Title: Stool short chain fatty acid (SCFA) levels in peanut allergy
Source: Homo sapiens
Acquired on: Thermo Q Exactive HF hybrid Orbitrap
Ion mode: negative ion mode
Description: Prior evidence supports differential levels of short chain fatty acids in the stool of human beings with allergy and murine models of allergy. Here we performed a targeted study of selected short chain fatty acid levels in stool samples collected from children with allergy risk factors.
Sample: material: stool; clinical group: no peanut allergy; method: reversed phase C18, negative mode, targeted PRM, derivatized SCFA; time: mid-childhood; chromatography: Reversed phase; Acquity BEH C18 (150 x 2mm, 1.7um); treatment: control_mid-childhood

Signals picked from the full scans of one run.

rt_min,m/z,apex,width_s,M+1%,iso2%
10.04,234.1579,5.3e3,5,-,-
10.04,292.8707,4.7e3,4,-,-
10.04,263.8895,6.4e3,31,-,-
10.04,286.9700,5.6e3,27,-,-
10.04,255.0333,4.9e3,13,-,-
10.05,171.8311,8.0e3,6,-,-
10.05,356.9242,7.3e3,49,-,-
10.05,433.8368,5.3e3,5,-,-
10.05,166.9259,5.1e3,3,-,-
10.06,256.9390,7.7e3,10,-,-
10.06,200.9190,5.7e3,29,-,-
10.06,190.9483,2.0e4,10,-,-
10.06,336.8561,4.8e3,9,-,-
10.07,235.8617,8.9e3,11,-,-
10.07,463.1391,5.4e3,3,-,-
10.07,445.0841,5.2e3,4,-,-
10.07,171.1019,5.1e3,3,-,-
10.07,168.8355,5.0e3,4,-,-
10.07,224.8827,4.7e3,7,-,-
10.07,174.9142,1.2e4,10,-,-
10.07,443.1688,7.2e3,3,-,-
10.07,387.8758,6.4e3,24,-,-
10.07,430.9286,6.4e3,3,-,-
10.07,225.9154,5.3e3,11,-,-
10.07,242.1760,5.1e3,6,-,-
10.07,179.9805,4.9e3,3,-,-
10.07,258.9361,4.7e3,7,-,-
10.08,373.1503,6.4e3,7,-,-
10.08,235.9920,6.3e3,5,-,-
10.08,313.1754,5.5e3,6,-,-
10.08,297.2462,1.2e4,4,-,-
10.08,174.9974,9.3e3,4,-,-
10.08,199.0970,5.6e3,22,-,-
10.09,255.1060,8.5e3,6,-,-
10.09,228.9939,5.5e3,13,-,-
10.10,393.1356,1.8e4,4,-,-
10.10,253.9036,6.8e3,33,-,-
10.10,449.1234,6.1e3,2,-,-
10.10,411.8940,5.4e3,3,-,-
10.10,382.1389,4.8e3,2,-,-
10.11,297.0623,1.6e4,12,-,-
10.11,324.9427,7.2e3,54,-,-
10.11,328.1841,5.8e3,5,-,-
10.11,215.9298,1.7e4,3,-,-
10.11,217.9278,1.4e4,4,-,-
10.11,230.9087,5.9e3,17,-,-
10.11,458.8622,5.8e3,3,-,-
10.11,417.9252,5.3e3,2,-,-
10.11,382.8616,5.3e3,5,-,-
10.11,311.8337,4.9e3,9,-,-
10.11,355.1952,4.9e3,4,-,-
10.12,387.1487,5.5e3,3,-,-
10.12,369.1743,4.7e3,3,-,-
10.12,339.1449,9.6e3,9,-,-
10.12,393.0806,6.8e3,2,-,-
10.12,257.1395,6.5e3,17,-,-
10.12,181.0155,6.0e3,5,-,-
10.12,171.1019,5.4e3,2,-,-
10.13,338.8258,1.4e4,5,-,-
10.13,369.9058,8.8e3,47,-,-
10.13,368.1140,7.9e3,2,-,-
10.13,210.9831,5.3e3,4,-,-
10.13,227.0419,1.6e4,4,-,-
10.13,341.0951,1.2e4,2,-,-
10.13,274.8858,5.5e3,14,-,-
10.13,190.8878,4.8e3,2,-,-
10.13,330.0845,2.1e4,3,-,-
10.13,342.8214,1.2e4,4,-,-
10.13,292.9870,6.4e3,43,-,-
10.13,345.9018,5.1e3,1,-,-
10.13,290.9035,4.8e3,2,-,-
10.14,165.0427,1.5e4,3,-,-
10.14,269.1396,1.1e4,5,-,-
10.14,331.2491,5.7e3,2,-,-
10.14,366.8750,5.3e3,8,-,-
10.15,342.1463,4.8e3,4,-,-
10.15,207.0771,4.7e3,2,-,-
10.15,367.9066,4.7e3,2,-,-
10.15,343.1222,2.1e4,6,-,-
10.15,361.9548,1.4e4,2,-,-
10.15,299.1864,7.9e3,9,-,-
10.15,459.8846,5.8e3,7,-,-
10.15,261.9198,5.0e3,2,-,-
10.15,294.8854,4.9e3,3,-,-
10.16,423.1463,1.5e4,5,-,-
10.16,169.0862,7.5e3,10,-,-
10.16,363.9527,1.2e4,3,-,-
10.16,357.1549,7.2e3,6,-,-
10.16,283.1011,5.3e3,5,-,-
10.16,377.8439,5.1e3,9,-,-
10.16,314.1681,5.0e3,4,-,-
10.16,228.9939,5.0e3,6,-,-
10.16,179.9020,4.9e3,6,-,-
10.17,166.0501,2.2e4,21,-,-
10.17,329.1597,1.3e4,9,-,-
10.17,309.1708,1.3e4,4,-,-
10.17,171.8311,8.5e3,6,-,-
10.17,254.9056,6.0e3,45,-,-
10.17,311.8336,5.6e3,4,-,-
10.17,245.1394,5.2e3,2,-,-
10.17,432.8655,4.9e3,13,-,-
10.17,431.1327,6.6e3,2,-,-
10.18,339.1273,1.8e4,4,-,-
10.18,239.1286,6.4e3,14,-,-
10.18,417.1124,5.1e3,3,-,-
10.18,430.8612,4.8e3,4,-,-
10.18,468.8970,7.4e3,19,-,-
10.18,463.1391,5.5e3,4,-,-
10.18,248.9094,5.3e3,4,-,-
10.18,266.9100,5.0e3,9,-,-
10.19,184.8952,6.1e3,10,-,-
10.19,393.1535,1.1e4,3,-,-
10.19,310.1565,7.7e3,38,-,-
10.19,292.8707,4.8e3,4,-,-
10.19,491.0870,5.4e3,9,-,-
10.19,381.1148,5.3e3,11,-,-
10.19,168.8354,5.0e3,5,-,-
10.20,289.0906,2.0e4,4,-,-
10.20,174.9965,1.2e4,6,-,-
10.20,347.1478,1.0e4,2,-,-
10.20,235.9903,8.8e3,6,-,-
10.20,317.1084,5.5e3,3,-,-
10.20,355.1764,5.3e3,1,-,-
10.20,353.2008,5.2e3,2,-,-
10.20,297.2439,1.8e4,8,22,-
10.20,341.1964,5.5e3,3,-,-
10.21,165.0548,1.5e4,11,-,-
10.21,301.0577,1.1e4,3,-,-
10.21,190.9481,7.6e3,3,-,-
10.22,411.8939,5.5e3,11,-,-
10.22,219.9497,5.3e3,7,-,-
10.22,171.8312,8.3e3,3,-,-
10.22,428.1145,5.5e3,14,-,-
10.22,166.9259,5.2e3,1,-,-
10.22,381.1922,5.0e3,3,-,-
10.23,322.1411,5.9e3,2,-,-
10.23,222.9107,5.5e3,5,-,-
10.23,443.0961,4.8e3,2,-,-
10.23,215.1649,8.4e3,3,-,-
10.23,256.1918,5.6e3,3,-,-
10.23,392.8697,4.8e3,6,-,-
10.24,205.0866,8.4e3,7,-,-
10.24,264.9093,5.8e3,6,-,-
10.24,367.9067,5.5e3,4,-,-
10.24,159.9382,5.3e3,4,-,-
10.24,171.1019,4.9e3,12,-,-
10.24,265.0308,5.2e3,11,-,-
10.24,358.1779,4.9e3,5,-,-
10.24,166.0137,4.8e3,7,-,-
10.24,243.9560,4.7e3,8,-,-
10.25,297.0609,1.9e4,4,-,-
10.25,269.0530,9.6e3,3,-,-
10.25,235.8619,9.2e3,12,-,-
10.25,331.2492,5.6e3,3,-,-
10.25,458.8620,5.4e3,9,-,-
10.26,331.1917,1.6e4,3,-,-
10.27,430.9286,5.2e3,13,-,-
10.27,385.8803,5.0e3,4,-,-
10.27,299.1323,1.5e4,3,-,-
10.27,271.1916,7.2e3,13,-,-
10.27,154.9896,6.4e3,3,-,-
10.27,320.8710,5.8e3,6,-,-
10.27,382.8616,5.5e3,8,-,-
10.28,420.1570,1.6e4,2,-,-
10.28,161.0348,1.4e4,3,-,-
10.28,294.8854,5.5e3,10,-,-
10.28,174.9965,1.0e4,3,-,-
10.28,235.9906,7.8e3,4,-,-
10.28,287.1867,7.0e3,3,-,-
10.28,287.2231,6.0e3,5,-,-
10.28,409.1670,5.8e3,13,-,-
10.28,236.8872,5.8e3,7,-,-
10.28,210.9367,5.2e3,11,-,-
10.28,179.9020,4.8e3,4,-,-
10.28,287.9058,4.8e3,2,-,-
10.29,184.8950,5.7e3,11,-,-
10.29,153.9323,6.1e3,11,-,-
10.29,249.9048,5.4e3,4,-,-
10.29,215.0922,4.9e3,7,-,-
10.30,174.9146,1.2e4,8,-,-
10.30,449.1231,6.5e3,3,-,-
10.30,463.1391,5.7e3,6,-,-
10.30,323.1502,5.4e3,3,-,-
10.30,172.8295,4.9e3,4,-,-
10.30,297.0632,1.7e4,8,-,-
10.30,316.8911,9.7e3,2,-,-
10.30,341.1607,9.1e3,8,-,-
10.30,367.1468,5.6e3,4,-,-
10.30,204.9562,5.5e3,9,-,-
10.30,335.1727,5.4e3,2,-,-
10.30,433.8368,4.8e3,6,-,-
10.31,217.9625,1.1e4,3,-,-
10.31,171.8312,7.7e3,3,-,-
10.31,185.0812,5.6e3,23,-,-
10.31,239.1286,5.2e3,4,-,-
10.31,322.9043,5.1e3,3,-,-
10.31,318.0924,1.5e4,3,-,-
10.31,425.0966,5.1e3,5,-,-
10.31,468.8969,4.8e3,7,-,-
10.32,306.0854,6.7e3,2,-,-
10.32,366.8749,5.9e3,8,-,-
10.32,218.9340,4.7e3,4,-,-
10.33,174.9968,1.1e4,3,-,-
10.33,235.9911,8.0e3,2,-,-
10.33,252.8835,5.4e3,2,-,-
10.33,169.0862,5.2e3,2,-,-
10.33,488.8289,4.7e3,3,-,-
10.33,449.1504,1.3e4,2,-,-
10.33,359.1712,7.5e3,7,-,-
10.33,234.1579,4.9e3,1,-,-
10.34,277.1843,1.1e4,51,-,-
10.34,315.0736,1.0e4,3,-,-
10.34,286.9700,4.9e3,7,-,-
10.34,285.1709,8.0e3,5,-,-
10.34,387.1147,6.0e3,8,-,-
10.34,491.0868,5.2e3,4,-,-
10.34,369.1206,7.6e3,2,-,-
10.34,243.1236,6.8e3,33,-,-
10.34,172.8295,5.5e3,4,-,-
10.35,213.1492,2.1e4,8,-,-
10.35,323.1151,2.0e4,3,-,-
10.35,281.1371,9.7e3,5,-,-
10.35,287.2230,6.2e3,7,-,-
10.35,358.1778,7.4e3,7,-,-
10.35,248.0800,4.8e3,2,-,-
10.36,171.8311,7.7e3,3,-,-
10.36,154.9896,5.4e3,4,-,-
10.36,187.8729,4.7e3,2,-,-
10.36,299.1864,5.8e3,2,-,-
10.37,459.1344,1.6e4,3,-,-
10.37,387.1348,1.6e4,3,-,-
10.37,455.1224,9.6e3,3,-,-
10.37,269.1395,8.7e3,8,-,-
10.37,280.1304,7.0e3,3,-,-
10.37,425.1639,1.7e4,3,-,-
10.37,357.1556,1.3e4,5,-,-
10.37,358.8610,4.9e3,2,-,-
10.37,253.1445,4.8e3,5,-,-
10.37,225.9154,4.6e3,6,-,-
10.38,315.1603,1.4e4,3,-,-
10.38,425.1257,7.5e3,9,-,-
10.38,171.8309,7.3e3,2,-,-
10.38,261.9193,6.0e3,3,-,-
10.38,428.1146,5.1e3,2,-,-
10.38,327.2178,7.3e3,3,-,-
10.38,328.1837,5.4e3,12,-,-
10.39,219.8451,5.4e3,5,-,-
10.39,337.8891,4.8e3,3,-,-
10.39,166.0137,4.7e3,4,-,-
10.39,215.0510,1.8e4,6,-,-
10.39,432.8654,5.8e3,17,-,-
10.39,386.1726,5.0e3,2,-,-
10.40,361.1659,7.1e3,3,-,-
10.40,267.1062,6.1e3,11,-,-
10.40,215.1648,1.3e4,5,-,-
10.40,171.8310,6.8e3,2,-,-
10.40,366.8749,5.9e3,3,-,-
10.40,261.1888,5.2e3,2,-,-
10.41,353.1430,1.4e4,11,-,-
10.41,339.1813,7.8e3,3,-,-
10.41,230.9086,5.7e3,4,-,-
10.41,339.9084,7.8e3,3,-,-
10.42,488.8289,5.2e3,3,-,-
10.42,440.2305,2.1e4,3,29,-
10.42,379.0798,9.3e3,3,-,-
10.42,162.8926,6.3e3,19,-,-
10.42,411.8548,6.2e3,2,-,-
10.42,217.1441,6.4e3,9,-,-
10.42,264.9093,6.2e3,14,-,-
10.42,287.9057,5.9e3,10,-,-
10.42,282.9365,5.6e3,21,-,-
10.42,254.9056,5.4e3,7,-,-
10.42,322.9043,5.1e3,6,-,-
10.43,377.2731,5.4e3,7,-,-
10.43,433.8367,5.1e3,3,-,-
10.43,243.9560,4.6e3,2,-,-
10.44,430.9285,5.4e3,7,-,-
10.44,248.9094,5.2e3,8,-,-
10.44,281.1371,4.8e3,3,-,-
10.45,171.8308,8.4e3,5,-,-
10.45,356.1153,8.2e3,37,-,-
10.45,244.9853,6.5e3,17,-,-
10.45,215.0921,5.4e3,4,-,-
10.45,459.8846,4.8e3,5,-,-
10.45,297.0645,1.4e4,3,-,-
10.45,174.9154,7.6e3,3,-,-
10.45,235.8632,5.7e3,2,-,-
10.45,458.8619,5.3e3,7,-,-
10.45,271.1916,5.3e3,3,-,-
10.45,356.8308,5.0e3,9,-,-
10.45,417.1123,4.8e3,7,-,-
10.45,371.1899,2.3e4,3,-,-
10.45,382.8616,5.8e3,23,-,-
10.46,359.1901,2.2e4,4,-,-
10.46,395.1302,8.1e3,43,-,-
10.46,367.1466,6.6e3,7,-,-
10.46,401.1230,6.0e3,13,-,-
10.46,252.8835,5.4e3,7,-,-
10.46,210.9366,5.1e3,4,-,-
10.47,297.2439,2.2e4,10,19,-
10.47,174.9965,1.1e4,10,-,-
10.47,156.8945,6.8e3,14,-,-
10.47,377.1407,5.0e3,3,-,-
10.47,186.9333,4.9e3,3,-,-
10.47,171.1019,4.6e3,3,-,-
10.47,339.1272,9.2e3,6,-,-
10.47,200.9190,6.7e3,28,-,-
10.47,222.9108,5.2e3,12,-,-
10.47,163.9405,4.9e3,3,-,-
10.47,249.9048,4.7e3,11,-,-
10.48,327.2177,8.7e3,3,-,-
10.48,397.2233,7.8e3,3,-,-
10.48,154.9896,5.8e3,24,-,-
10.48,341.1605,5.4e3,8,-,-
10.48,292.9872,5.3e3,12,-,-
10.48,455.1427,5.2e3,7,-,-
10.48,353.2008,1.4e4,18,-,-
10.48,221.0816,1.1e4,4,-,-
10.48,257.1395,6.7e3,7,-,-
10.48,283.1552,6.5e3,6,-,-
10.48,244.1635,6.3e3,2,-,-
10.48,491.0870,6.0e3,14,-,-
10.48,250.1197,5.3e3,2,-,-
10.48,205.0866,5.1e3,4,-,-
10.48,312.1359,4.9e3,4,-,-
10.49,267.1439,1.6e4,15,-,-
10.49,357.1089,1.6e4,35,-,-
10.49,166.0137,5.5e3,5,-,-
10.49,225.1494,5.1e3,8,-,-
10.49,261.9198,4.7e3,2,-,-
10.49,397.1163,4.7e3,2,-,-
10.49,299.1864,1.5e4,7,-,-
10.49,351.2180,4.7e3,4,-,-
10.50,319.1552,2.0e4,3,30,-
10.50,382.1309,1.9e4,37,-,-
10.50,367.1364,1.7e4,38,-,-
10.50,447.1274,8.1e3,3,-,-
10.50,288.9006,5.9e3,10,-,-
10.50,234.9340,5.2e3,6,-,-
10.50,387.1146,4.7e3,3,-,-
10.50,434.1316,1.7e4,17,-,-
10.50,235.8616,7.3e3,6,-,-
10.50,358.1778,6.6e3,12,-,-
10.50,367.1467,5.7e3,2,-,-
10.51,297.0622,2.1e4,6,17,-
10.51,423.0995,1.4e4,22,-,-
10.51,385.1694,1.3e4,7,-,-
10.51,369.1742,5.6e3,6,-,-
10.52,411.1337,6.5e3,14,-,-
10.52,329.0892,5.8e3,3,-,-
10.52,381.1148,8.6e3,16,-,-
10.52,282.9499,7.3e3,79,-,-
10.52,248.8998,6.3e3,41,-,-
10.52,430.9285,5.0e3,5,-,-
10.53,171.8312,8.4e3,8,-,-
10.53,377.1406,6.0e3,2,-,-
10.53,218.9340,4.9e3,8,-,-
10.53,184.8947,4.8e3,8,-,-
10.53,397.0784,1.6e4,31,-,-
10.53,437.0710,1.1e4,21,-,-
10.53,287.2231,1.0e4,2,-,-
10.53,325.1117,5.8e3,1,-,-
10.53,324.9427,5.0e3,2,-,-
10.53,345.9019,4.8e3,14,-,-
10.54,411.8550,5.5e3,5,-,-
10.54,369.8610,4.9e3,7,-,-
10.54,207.0506,5.4e3,2,-,-
10.54,172.8295,5.1e3,5,-,-
10.54,322.8931,5.1e3,3,-,-
10.54,294.8856,5.0e3,3,-,-
10.54,329.2336,5.7e3,4,-,-
10.54,248.0799,5.1e3,4,-,-
10.54,310.1565,5.1e3,3,-,-
10.54,323.1502,4.8e3,3,-,-
10.54,317.8306,4.7e3,2,-,-
10.55,315.8333,6.4e3,22,-,-
10.55,186.9137,5.7e3,5,-,-
10.56,359.1713,1.4e4,4,-,-
10.56,495.0988,1.2e4,38,-,-
10.56,235.9904,9.3e3,23,-,-
10.56,327.2178,7.7e3,3,-,-
10.56,349.1660,6.9e3,3,-,-
10.56,339.1273,5.8e3,2,-,-
10.56,437.8487,5.3e3,7,-,-
10.56,345.8643,4.9e3,4,-,-
10.56,342.8730,6.8e3,30,-,-
10.56,356.8309,5.3e3,3,-,-
10.57,450.1184,6.3e3,13,-,-
10.57,199.0970,5.7e3,6,-,-
10.57,458.8620,5.5e3,5,-,-
10.57,488.0813,1.6e4,20,-,-
10.57,425.0965,5.7e3,8,-,-
10.57,358.8611,5.7e3,24,-,-
10.57,215.0510,5.7e3,2,-,-
10.57,461.1234,8.1e3,5,-,-
10.57,257.1759,5.8e3,4,-,-
10.57,248.9094,5.2e3,3,-,-
10.57,261.1889,4.9e3,2,-,-
10.57,179.8916,4.9e3,3,-,-
10.58,460.0865,1.1e4,35,-,-
